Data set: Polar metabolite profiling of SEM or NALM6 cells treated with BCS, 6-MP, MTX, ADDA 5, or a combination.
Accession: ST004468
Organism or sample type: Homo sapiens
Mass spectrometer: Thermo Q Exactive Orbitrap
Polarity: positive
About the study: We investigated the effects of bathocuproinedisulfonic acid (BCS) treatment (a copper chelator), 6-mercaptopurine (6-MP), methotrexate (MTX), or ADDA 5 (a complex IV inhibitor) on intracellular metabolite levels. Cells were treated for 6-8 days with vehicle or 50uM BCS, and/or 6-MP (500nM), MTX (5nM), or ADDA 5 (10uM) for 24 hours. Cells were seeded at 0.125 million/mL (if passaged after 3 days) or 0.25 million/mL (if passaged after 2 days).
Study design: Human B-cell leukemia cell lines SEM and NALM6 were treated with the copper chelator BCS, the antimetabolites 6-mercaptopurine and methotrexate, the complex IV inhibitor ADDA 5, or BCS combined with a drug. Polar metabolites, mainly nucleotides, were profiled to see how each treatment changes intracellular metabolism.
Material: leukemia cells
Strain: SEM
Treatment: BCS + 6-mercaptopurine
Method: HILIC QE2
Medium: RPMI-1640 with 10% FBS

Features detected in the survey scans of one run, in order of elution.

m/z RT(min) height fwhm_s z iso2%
211.083 4.20 1.5e5 13 - -
433.330 4.20 1.5e5 14 - -
266.023 4.20 1.5e5 7 - -
214.119 4.20 1.4e5 27 - -
257.071 4.22 7.4e5 26 - -
285.054 4.22 2.3e5 29 - -
130.050 4.25 8.8e5 17 - -
215.066 4.25 4.5e5 45 - -
257.066 4.25 4.0e5 32 - -
258.074 4.25 3.9e5 46 - -
449.969 4.25 3.9e5 54 - -
187.071 4.25 2.1e5 29 - -
843.946 4.25 1.8e5 16 - -
369.092 4.25 1.6e5 33 - -
446.019 4.25 1.4e5 20 - -
399.250 4.25 1.4e5 9 - -
157.097 4.27 5.7e5 27 - -
112.039 4.27 3.2e5 32 - -
303.071 4.29 2.9e5 19 - -
414.029 4.29 1.9e5 12 - -
137.059 4.29 1.6e5 14 - -
762.592 4.29 1.5e5 13 - -
491.983 4.29 1.4e5 32 - -
125.071 4.32 1.8e6 46 1 -
199.071 4.32 2.6e5 25 - -
135.081 4.32 1.8e5 51 - -
230.114 4.32 1.5e5 13 - -
99.068 4.34 3.5e5 19 - -
286.092 4.34 2.8e5 33 - -
86.073 4.34 2.5e5 25 - -
124.103 4.34 1.6e5 23 - -
841.948 4.37 5.3e5 30 - -
217.082 4.39 3.1e5 17 - -
241.082 4.44 3.1e5 25 - -
241.155 4.44 2.8e5 25 - -
460.203 4.44 2.1e5 36 - -
181.072 4.44 1.7e5 20 - -
174.090 4.46 1.4e5 56 - -
163.133 4.51 1.7e5 114 - -
259.092 4.54 5.6e5 30 - -
127.039 4.54 1.9e5 40 - -
118.088 4.54 1.7e5 16 - -
99.068 4.56 3.9e5 12 - -
300.064 4.56 1.5e5 52 - -
124.083 4.58 1.7e6 39 - -
100.063 4.58 1.5e6 7 - -
111.067 4.58 1.4e6 7 - -
148.060 4.58 1.4e6 10 - -
76.039 4.58 1.1e6 6 - -
107.060 4.58 7.6e5 6 - -
72.068 4.58 5.1e5 7 - -
124.094 4.58 4.7e5 12 - -
124.096 4.58 2.9e5 12 - -
124.124 4.58 2.6e5 7 - -
278.087 4.63 5.1e5 17 - -
362.080 4.63 3.5e5 26 - -
245.113 4.63 2.9e5 71 - -
179.082 4.63 1.9e5 27 - -
732.553 4.63 1.5e5 10 - -
791.966 4.66 1.0e6 56 1 31
192.087 4.66 1.0e6 23 - -
158.045 4.66 2.6e5 13 - -
420.956 4.66 1.6e5 87 - -
452.021 4.68 1.3e6 49 - -
124.083 4.68 1.3e6 26 - -
520.059 4.68 3.6e5 17 - -
99.068 4.68 2.8e5 7 - -
168.096 4.68 1.9e5 35 - -
158.190 4.68 1.4e5 42 - -
266.023 4.70 1.4e5 22 - -
202.090 4.73 1.8e5 35 - -
230.113 4.78 2.8e5 20 - -
201.087 4.80 1.7e6 38 - -
220.118 4.80 9.5e5 85 1 -
180.065 4.80 4.1e5 20 - -
124.022 4.80 1.5e5 62 - -
288.090 4.82 1.5e5 20 - -
241.064 4.85 8.5e5 17 - -
190.050 4.85 2.2e5 236 - -
196.108 4.85 1.5e5 20 - -
99.068 4.87 3.3e5 10 - -
493.048 4.87 2.3e5 39 - -
814.933 4.90 1.4e6 98 - -
187.181 4.90 2.7e5 14 - -
544.033 4.90 1.8e5 59 - -
152.108 4.90 1.8e5 14 - -
124.064 4.90 1.4e5 40 - -
172.106 4.92 1.2e6 17 - -
175.110 4.92 1.1e6 17 - -
231.097 4.92 8.5e5 32 1 -
111.081 4.92 5.2e5 19 - -
184.060 4.92 4.9e5 17 - -
118.065 4.92 3.1e5 23 - -
414.029 4.92 2.9e5 32 - -
244.081 4.92 2.3e5 33 - -
128.101 4.94 1.2e6 20 - -
98.068 4.94 2.4e5 22 - -
98.075 4.94 2.3e5 16 - -
124.101 4.94 2.3e5 36 - -
495.027 4.94 2.0e5 51 - -
422.011 4.94 1.9e5 69 - -
519.046 4.94 1.6e5 19 - -
86.073 4.94 1.5e5 14 - -
124.082 4.97 1.4e6 20 - -
124.051 4.97 5.7e5 27 - -
99.068 4.97 4.1e5 12 - -
102.091 4.97 1.4e5 94 - -
149.064 4.99 2.3e5 54 - -
171.088 4.99 1.5e5 42 - -
187.071 4.99 1.4e5 36 - -
124.083 5.02 1.3e6 17 - -
216.087 5.02 2.2e5 27 - -
185.056 5.02 1.6e5 35 - -
482.051 5.04 6.2e5 81 - -
124.072 5.04 2.7e5 27 - -
98.075 5.04 2.5e5 12 - -
395.994 5.04 2.5e5 42 - -
453.025 5.04 2.5e5 39 - -
173.038 5.04 1.7e5 17 - -
126.087 5.04 1.6e5 30 - -
138.055 5.07 7.5e5 26 - -
97.063 5.07 5.1e5 13 - -
786.599 5.07 3.6e5 6 - -
150.055 5.07 2.8e5 22 - -
154.117 5.07 1.4e5 45 - -
413.982 5.09 7.5e5 45 - -
418.007 5.09 1.8e5 42 - -
124.040 5.09 1.8e5 72 - -
135.080 5.09 1.7e5 12 - -
297.065 5.14 1.6e5 6 - -
132.102 5.16 1.2e6 6 - -
202.071 5.16 1.0e6 26 - -
182.045 5.16 1.5e5 43 - -
437.021 5.21 2.8e5 49 - -
135.080 5.21 1.6e5 29 - -
157.061 5.26 1.1e6 45 - -
155.082 5.28 1.2e6 25 1 -
204.087 5.28 7.3e5 33 - -
214.071 5.28 4.6e5 38 - -
184.006 5.28 3.5e5 51 - -
378.075 5.28 2.0e5 22 - -
346.978 5.28 1.7e5 45 - -
88.076 5.31 1.2e6 16 - -
336.092 5.31 1.4e5 14 - -
124.094 5.33 3.6e5 12 - -
152.034 5.33 2.3e5 71 - -
179.027 5.33 2.0e5 9 - -
129.066 5.35 1.5e6 20 - -
139.074 5.35 1.0e6 7 - -
86.079 5.35 8.4e5 7 - -
128.082 5.35 7.8e5 10 - -
99.092 5.35 4.6e5 10 - -
141.077 5.35 4.0e5 10 - -
99.068 5.35 3.6e5 9 - -
483.043 5.35 2.9e5 27 - -
96.056 5.35 2.9e5 10 - -
181.072 5.35 1.9e5 27 - -
209.092 5.35 1.8e5 14 - -
207.088 5.35 1.7e5 29 - -
168.011 5.38 1.5e6 26 - -
154.097 5.38 1.2e6 12 - -
225.069 5.38 1.2e6 10 - -
337.031 5.38 1.1e6 33 - -
364.989 5.38 9.9e5 78 - -
294.054 5.38 7.7e5 16 - -
367.005 5.38 6.7e5 35 - -
193.108 5.38 6.5e5 10 - -
101.035 5.38 6.3e5 9 - -
267.043 5.38 5.6e5 10 - -
319.020 5.38 5.3e5 19 - -
115.050 5.38 5.0e5 9 - -
168.077 5.38 4.9e5 12 - -
195.088 5.38 4.7e5 7 - -
336.023 5.38 4.6e5 17 - -
209.103 5.38 3.8e5 13 - -
178.098 5.38 3.5e5 10 - -
280.075 5.38 3.1e5 26 - -
194.092 5.38 3.0e5 7 - -
348.994 5.38 2.5e5 16 - -
180.077 5.38 2.4e5 22 - -
223.119 5.38 2.4e5 13 - -
477.017 5.38 2.4e5 20 - -
211.119 5.38 2.2e5 25 - -
180.113 5.38 2.2e5 25 - -
221.103 5.38 2.2e5 22 - -
224.114 5.38 2.0e5 22 - -
162.103 5.38 2.0e5 23 - -
169.061 5.38 1.8e5 45 - -
210.099 5.38 1.7e5 42 - -
151.050 5.38 1.7e5 13 - -
173.082 5.38 1.7e5 32 - -
193.072 5.38 1.6e5 17 - -
133.061 5.38 1.5e5 12 - -
319.049 5.38 1.5e5 16 - -
90.055 5.38 1.4e5 19 - -
176.082 5.38 1.4e5 9 - -
111.067 5.40 8.8e5 9 - -
518.044 5.40 6.3e5 23 - -
396.979 5.40 2.3e5 33 - -
200.184 5.40 1.9e5 128 - -
453.025 5.40 1.8e5 13 - -
306.263 5.40 1.7e5 157 - -
130.159 5.43 3.8e5 20 - -
362.973 5.43 3.1e5 35 - -
188.055 5.43 2.5e5 20 - -
395.971 5.43 1.6e5 35 - -
189.087 5.43 1.4e5 19 - -
104.071 5.45 5.9e5 26 - -
380.964 5.45 2.9e5 77 - -
307.049 5.45 2.4e5 27 - -
139.062 5.45 2.2e5 32 - -
234.135 5.45 1.9e5 17 - -
219.124 5.45 1.6e5 16 - -
220.082 5.45 1.6e5 84 - -
89.997 5.48 5.6e5 14 - -
247.092 5.48 2.3e5 23 - -
89.995 5.48 1.9e5 25 - -
528.074 5.48 1.8e5 12 - -
103.500 5.48 1.7e5 78 - -
229.082 5.48 1.7e5 48 - -
90.108 5.48 1.7e5 9 - -
434.935 5.48 1.6e5 13 - -
124.072 5.50 2.2e5 20 - -
124.083 5.52 1.0e6 16 - -
479.032 5.52 9.9e5 27 - -
380.984 5.52 2.3e5 30 - -
377.984 5.52 2.2e5 77 - -
287.015 5.55 6.3e5 32 - -
455.032 5.55 3.7e5 32 - -
184.108 5.55 3.6e5 12 - -
186.087 5.55 2.3e5 20 - -
463.037 5.55 2.0e5 27 - -
297.065 5.55 1.7e5 38 - -
204.123 5.57 9.7e5 22 - -
175.098 5.57 5.7e5 13 - -
379.972 5.57 5.6e5 75 - -
275.123 5.57 4.8e5 17 - -
211.071 5.57 3.9e5 25 - -
295.049 5.57 2.7e5 25 - -
285.108 5.57 2.6e5 22 - -
418.007 5.57 1.8e5 16 - -
100.076 5.57 1.7e5 33 - -
257.039 5.60 9.9e5 12 - -
98.048 5.60 6.5e5 6 - -
226.017 5.60 3.3e5 80 - -
196.108 5.60 2.6e5 20 - -
308.070 5.60 2.2e5 35 - -
257.048 5.60 1.7e5 25 - -
176.082 5.60 1.6e5 10 - -
203.093 5.60 1.6e5 27 - -
227.114 5.60 1.5e5 29 - -
190.098 5.60 1.4e5 9 - -
438.042 5.62 2.1e5 23 - -
323.080 5.62 1.8e5 22 - -
140.017 5.62 1.5e5 97 - -
214.109 5.62 1.5e5 25 - -
316.041 5.64 1.8e6 20 1 -
309.065 5.64 1.4e6 13 1 -
127.087 5.64 1.2e6 10 - -
117.066 5.64 1.1e6 12 - -
170.092 5.64 8.7e5 12 - -
74.096 5.64 8.6e5 12 - -
102.066 5.64 7.6e5 7 - -
193.108 5.64 6.9e5 12 - -
168.113 5.64 5.8e5 12 - -
89.071 5.64 5.8e5 13 - -
116.082 5.64 5.6e5 6 - -
145.097 5.64 5.4e5 14 - -
209.056 5.64 5.3e5 32 - -
182.092 5.64 4.9e5 12 - -
168.077 5.64 4.8e5 10 - -
144.077 5.64 4.6e5 12 - -
141.077 5.64 4.6e5 12 - -
181.991 5.64 4.5e5 94 - -
282.054 5.64 4.1e5 20 - -
209.103 5.64 4.0e5 10 - -
424.026 5.64 4.0e5 20 - -
146.092 5.64 3.4e5 13 - -
117.102 5.64 3.2e5 13 - -
195.124 5.64 3.2e5 13 - -
205.108 5.64 3.2e5 23 - -
321.064 5.64 3.1e5 13 - -
172.108 5.64 3.0e5 9 - -
298.049 5.64 2.9e5 56 - -
171.088 5.64 2.5e5 33 - -
270.054 5.64 2.3e5 35 - -
300.064 5.64 2.2e5 38 - -
266.059 5.64 2.2e5 22 - -
141.102 5.64 2.2e5 26 - -
480.035 5.64 2.1e5 23 - -
269.059 5.64 2.1e5 26 - -
103.050 5.64 2.0e5 7 - -
133.061 5.64 1.8e5 9 - -
102.128 5.64 1.8e5 9 - -
238.082 5.64 1.7e5 25 - -
113.107 5.64 1.7e5 12 - -
169.097 5.64 1.6e5 14 - -
126.087 5.64 1.6e5 32 - -
169.061 5.64 1.5e5 9 - -
217.108 5.64 1.4e5 7 - -
296.069 5.64 1.4e5 30 - -
306.054 5.64 1.4e5 7 - -
179.082 5.67 3.7e5 23 - -
181.061 5.67 1.8e5 35 - -
191.164 5.67 1.5e5 59 - -
124.082 5.69 1.6e6 35 - -
82.053 5.69 1.3e6 7 - -
127.061 5.69 1.1e6 19 - -
158.045 5.69 1.1e6 23 1 -
353.116 5.69 9.0e5 12 - -
98.047 5.69 8.8e5 6 - -
271.038 5.69 6.4e5 23 - -
227.048 5.69 4.7e5 20 - -
276.071 5.69 3.7e5 51 - -
215.066 5.69 3.6e5 19 - -
332.097 5.69 2.6e5 16 - -
140.034 5.69 2.4e5 29 - -
135.080 5.69 2.1e5 27 - -
309.126 5.69 1.7e5 10 - -
124.083 5.76 1.2e6 14 - -
431.093 5.79 8.9e5 19 1 -
245.076 5.79 4.5e5 17 - -
354.120 5.79 2.2e5 12 - -
246.061 5.79 2.0e5 12 - -
108.044 5.79 1.8e5 102 - -
179.027 5.79 1.7e5 16 - -
241.082 5.79 1.5e5 14 - -
89.060 5.79 1.4e5 12 - -
144.982 5.84 5.1e5 14 - -
124.096 5.84 2.6e5 31 - -
146.980 5.86 1.9e5 81 - -
80.049 5.86 1.9e5 50 - -
385.087 5.86 1.8e5 15 - -
135.080 5.89 1.8e5 36 - -
126.087 5.89 1.7e5 29 - -
263.076 5.91 1.3e6 22 1 -
245.065 5.91 1.3e6 23 1 -
351.010 5.91 5.2e5 35 - -
98.068 5.91 3.2e5 13 - -
354.987 5.91 1.9e5 64 - -
162.076 5.93 2.9e5 16 - -
121.064 5.96 3.9e5 22 - -
115.050 5.98 1.3e6 20 - -
107.060 5.98 9.0e5 12 - -
96.056 5.98 6.0e5 34 - -
99.068 5.98 5.4e5 13 - -
98.068 5.98 3.0e5 15 - -
419.964 5.98 2.9e5 19 - -
269.076 5.98 1.5e5 26 - -
95.060 6.01 1.8e6 6 - -
190.109 6.01 1.7e6 9 1 -
144.077 6.01 1.7e6 6 - -
89.071 6.01 1.7e6 6 - -
143.082 6.01 1.6e6 6 - -
158.092 6.01 1.6e6 6 - -
86.060 6.01 1.6e6 6 - -
165.077 6.01 1.5e6 6 - -
231.097 6.01 1.5e6 39 - -
202.109 6.01 1.4e6 45 1 -
197.103 6.01 1.4e6 13 - -
161.082 6.01 1.4e6 48 - -
141.077 6.01 1.4e6 6 - -
220.119 6.01 1.4e6 6 - -
148.087 6.01 1.4e6 6 - -
192.124 6.01 1.4e6 16 1 -
196.119 6.01 1.3e6 54 1 -
75.055 6.01 1.3e6 6 - -
175.098 6.01 1.3e6 6 - -
100.051 6.01 1.3e6 6 - -
208.119 6.01 1.2e6 6 - -
194.104 6.01 1.2e6 6 - -
109.076 6.01 1.2e6 6 - -
183.088 6.01 1.2e6 6 - -
84.056 6.01 1.2e6 6 - -
177.113 6.01 1.2e6 6 - -
184.108 6.01 1.2e6 6 - -
182.092 6.01 1.2e6 6 - -
100.087 6.01 1.1e6 7 - -
144.113 6.01 1.1e6 6 - -
155.082 6.01 1.1e6 6 - -
206.104 6.01 1.1e6 6 - -
168.077 6.01 1.1e6 6 - -
129.102 6.01 1.1e6 6 - -
164.082 6.01 1.1e6 6 - -
191.093 6.01 1.1e6 6 - -
195.088 6.01 1.1e6 6 - -
164.093 6.01 1.1e6 7 - -
205.108 6.01 1.0e6 6 - -
129.066 6.01 1.0e6 6 - -
183.124 6.01 1.0e6 6 - -
142.061 6.01 1.0e6 6 - -
172.108 6.01 1.0e6 6 - -
209.103 6.01 9.6e5 6 - -
176.093 6.01 9.4e5 7 - -
100.112 6.01 9.3e5 6 - -
207.124 6.01 9.0e5 6 - -
123.067 6.01 9.0e5 7 - -
114.103 6.01 8.9e5 6 - -
185.103 6.01 8.7e5 6 - -
157.097 6.01 8.7e5 7 - -
